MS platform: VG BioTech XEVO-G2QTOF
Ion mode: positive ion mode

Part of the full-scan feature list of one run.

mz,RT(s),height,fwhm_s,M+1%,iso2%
102.1,663,4.1e1,13,-,-
114.0,782,9.7e1,2,-,-
